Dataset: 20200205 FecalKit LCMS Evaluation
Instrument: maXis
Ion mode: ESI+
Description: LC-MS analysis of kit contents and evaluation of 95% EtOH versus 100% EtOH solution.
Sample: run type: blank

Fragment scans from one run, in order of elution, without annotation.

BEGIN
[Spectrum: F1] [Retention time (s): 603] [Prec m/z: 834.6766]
80.9992 | 9%
117.0643 | 15%
506.3545 | 13%
830.0966 | 13%
830.5621 | 9%
831.0376 | 11%
831.6575 | 17%
832.5582 | 12%
833.0771 | 16%
834.6876 | 100%
END

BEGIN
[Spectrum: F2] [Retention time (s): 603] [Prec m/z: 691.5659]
187.0154 | 29%
463.3426 | 44%
464.3462 | 24%
465.3592 | 39%
688.4423 | 43%
688.5844 | 39%
688.6396 | 24%
689.3709 | 25%
689.6141 | 45%
691.5706 | 100%
END

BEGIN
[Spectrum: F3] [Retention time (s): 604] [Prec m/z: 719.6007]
163.0997 | 20%
235.1190 | 19%
460.2657 | 18%
463.3495 | 20%
662.9812 | 19%
716.9932 | 39%
717.5824 | 72%
717.7452 | 26%
717.9802 | 26%
719.6016 | 100%
END

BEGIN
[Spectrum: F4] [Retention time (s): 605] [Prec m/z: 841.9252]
456.2926 | 10%
480.0095 | 10%
583.9029 | 11%
627.0807 | 13%
781.1276 | 11%
837.8487 | 10%
838.9842 | 11%
839.7125 | 10%
839.7570 | 12%
841.9168 | 100%
END

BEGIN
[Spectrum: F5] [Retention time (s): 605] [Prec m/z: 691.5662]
123.0130 | 22%
412.3361 | 25%
463.3495 | 100%
465.3609 | 32%
688.4477 | 26%
688.5902 | 34%
689.3778 | 22%
689.5718 | 35%
689.5915 | 39%
691.5683 | 91%
END

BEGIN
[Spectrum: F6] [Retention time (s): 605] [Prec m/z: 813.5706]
178.9806 | 26%
264.2477 | 19%
534.2602 | 29%
535.2671 | 100%
536.2601 | 38%
537.2670 | 28%
753.7025 | 21%
811.5751 | 18%
811.6899 | 25%
811.8093 | 36%
END

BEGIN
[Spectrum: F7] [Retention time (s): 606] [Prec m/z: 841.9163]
209.0536 | 9%
319.1404 | 8%
405.2748 | 8%
584.0706 | 9%
677.4427 | 8%
719.5781 | 8%
772.5846 | 10%
839.5046 | 12%
839.6414 | 9%
841.9199 | 100%
END

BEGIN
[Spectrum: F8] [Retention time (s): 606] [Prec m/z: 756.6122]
147.0939 | 19%
161.1116 | 18%
255.1933 | 50%
694.5757 | 21%
696.5941 | 58%
697.5974 | 26%
754.0115 | 22%
754.5012 | 19%
754.5925 | 28%
756.6146 | 100%
END

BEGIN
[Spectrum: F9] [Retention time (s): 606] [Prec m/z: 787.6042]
122.0716 | 47%
124.0627 | 29%
187.0165 | 69%
275.1457 | 21%
496.2632 | 20%
551.3370 | 21%
663.4709 | 22%
718.6307 | 28%
785.5786 | 19%
787.6053 | 100%
END

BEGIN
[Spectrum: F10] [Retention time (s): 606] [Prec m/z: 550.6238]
83.0205 | 1%
235.1179 | 1%
251.1117 | 1%
294.3046 | 1%
296.1048 | 1%
298.3327 | 4%
547.5536 | 14%
548.5038 | 2%
548.5585 | 12%
550.6276 | 100%
END

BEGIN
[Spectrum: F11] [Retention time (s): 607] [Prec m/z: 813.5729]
447.2106 | 23%
534.2651 | 26%
535.2679 | 96%
536.2704 | 21%
794.7007 | 29%
809.6298 | 24%
811.5760 | 19%
811.6420 | 32%
812.0415 | 18%
813.5726 | 100%
END

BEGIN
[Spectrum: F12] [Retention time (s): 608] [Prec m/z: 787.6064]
122.0684 | 50%
124.0616 | 68%
187.0179 | 91%
295.1022 | 21%
718.6215 | 59%
720.6335 | 37%
784.7928 | 21%
785.5965 | 29%
785.6566 | 21%
787.6036 | 100%
END

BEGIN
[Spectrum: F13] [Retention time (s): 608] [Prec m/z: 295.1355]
90.9459 | 100%
123.0161 | 33%
158.9442 | 46%
179.0481 | 28%
226.9353 | 51%
237.1000 | 53%
254.2663 | 23%
277.1296 | 24%
293.1249 | 71%
293.2000 | 24%
END

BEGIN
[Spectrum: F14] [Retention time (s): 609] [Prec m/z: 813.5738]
123.0212 | 19%
265.2525 | 22%
447.2159 | 21%
534.2572 | 15%
535.2682 | 100%
536.2745 | 15%
809.7864 | 13%
811.4352 | 14%
811.6237 | 14%
813.5685 | 66%
END

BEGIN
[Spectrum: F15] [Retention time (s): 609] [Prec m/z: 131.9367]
80.9050 | 5%
86.0656 | 15%
90.9054 | 8%
100.0463 | 6%
100.9286 | 8%
103.9234 | 17%
103.9374 | 8%
121.9113 | 7%
121.9407 | 85%
131.9367 | 100%
END

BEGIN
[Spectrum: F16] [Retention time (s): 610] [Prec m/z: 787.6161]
122.0687 | 22%
187.0172 | 79%
469.3725 | 12%
663.4469 | 17%
718.6219 | 17%
718.6515 | 18%
719.6253 | 36%
785.5931 | 13%
785.7231 | 13%
787.6047 | 100%
END

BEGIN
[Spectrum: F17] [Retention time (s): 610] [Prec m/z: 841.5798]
671.1337 | 9%
704.6071 | 8%
821.5837 | 8%
824.0651 | 9%
837.5710 | 9%
837.6871 | 9%
837.8118 | 9%
838.6559 | 9%
838.7478 | 13%
841.5793 | 100%
END

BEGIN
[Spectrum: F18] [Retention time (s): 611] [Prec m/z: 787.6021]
124.0608 | 19%
187.0156 | 84%
345.2289 | 10%
444.3773 | 10%
663.4546 | 17%
718.6517 | 16%
719.6301 | 11%
783.6631 | 14%
785.6847 | 19%
787.5967 | 100%
END

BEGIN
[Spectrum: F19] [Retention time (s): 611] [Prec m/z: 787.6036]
122.0696 | 12%
124.0629 | 21%
187.0164 | 91%
623.5458 | 15%
717.6158 | 10%
718.6346 | 30%
719.6479 | 14%
785.5830 | 18%
785.6497 | 10%
787.5991 | 100%
END

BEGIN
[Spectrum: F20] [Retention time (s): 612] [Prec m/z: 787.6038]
124.0623 | 28%
187.0164 | 52%
188.0141 | 16%
345.2302 | 15%
623.5559 | 16%
718.6357 | 57%
783.5594 | 16%
785.6102 | 15%
785.6980 | 15%
787.5980 | 100%
END

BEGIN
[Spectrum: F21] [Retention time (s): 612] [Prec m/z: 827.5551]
521.2511 | 27%
548.2400 | 30%
549.2482 | 100%
550.2578 | 24%
790.2746 | 18%
823.5589 | 23%
823.7980 | 22%
824.3112 | 56%
824.5606 | 22%
827.5499 | 72%
END

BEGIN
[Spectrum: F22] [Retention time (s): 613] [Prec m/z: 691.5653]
123.0144 | 13%
461.3359 | 11%
463.3469 | 28%
464.3399 | 13%
465.3786 | 14%
466.3687 | 12%
688.4341 | 14%
689.5544 | 26%
689.6035 | 13%
691.5735 | 100%
END

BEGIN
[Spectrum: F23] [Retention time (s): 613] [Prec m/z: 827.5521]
226.9318 | 21%
475.2064 | 24%
521.2653 | 15%
548.2388 | 16%
549.2470 | 100%
550.2504 | 22%
823.7906 | 17%
824.0529 | 16%
824.3027 | 34%
827.5539 | 73%
END

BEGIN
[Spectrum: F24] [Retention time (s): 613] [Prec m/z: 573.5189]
123.0218 | 12%
197.0540 | 14%
223.0796 | 15%
377.3441 | 12%
551.4202 | 12%
570.5115 | 21%
570.5540 | 38%
571.5143 | 22%
571.5532 | 32%
573.5201 | 100%
END

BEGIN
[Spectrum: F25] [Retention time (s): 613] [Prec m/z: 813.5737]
264.2574 | 16%
447.2126 | 23%
507.2717 | 19%
534.2637 | 23%
535.2652 | 70%
536.2692 | 49%
811.5946 | 24%
811.6349 | 14%
811.6795 | 21%
813.5664 | 100%
END

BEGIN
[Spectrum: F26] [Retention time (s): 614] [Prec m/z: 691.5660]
137.0318 | 6%
463.3493 | 27%
464.3540 | 6%
465.3649 | 13%
517.4282 | 5%
688.6246 | 12%
689.4901 | 5%
689.5551 | 5%
689.6476 | 7%
691.5629 | 100%
END

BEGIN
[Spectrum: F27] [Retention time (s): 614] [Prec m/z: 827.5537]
137.0815 | 14%
226.9327 | 18%
521.2479 | 19%
548.2470 | 27%
549.2478 | 97%
550.2504 | 55%
823.8200 | 21%
824.0620 | 25%
825.4326 | 14%
827.5539 | 100%
END

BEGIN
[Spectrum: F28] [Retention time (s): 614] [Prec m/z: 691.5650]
329.1511 | 4%
463.3501 | 28%
464.3493 | 7%
465.3636 | 9%
678.5872 | 4%
688.6021 | 6%
688.6400 | 5%
689.3476 | 6%
689.5715 | 10%
691.5650 | 100%
END

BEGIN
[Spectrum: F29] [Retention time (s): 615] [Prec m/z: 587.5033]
179.1597 | 10%
209.0605 | 14%
302.2668 | 20%
584.5399 | 62%
585.2288 | 9%
585.2771 | 21%
585.3536 | 13%
585.4095 | 9%
585.5286 | 44%
587.4960 | 100%
END

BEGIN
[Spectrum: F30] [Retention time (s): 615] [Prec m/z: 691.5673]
463.3506 | 15%
464.3528 | 8%
465.3679 | 12%
688.4415 | 4%
688.5395 | 8%
688.6154 | 6%
689.2858 | 4%
689.4578 | 7%
689.5831 | 10%
691.5648 | 100%
END
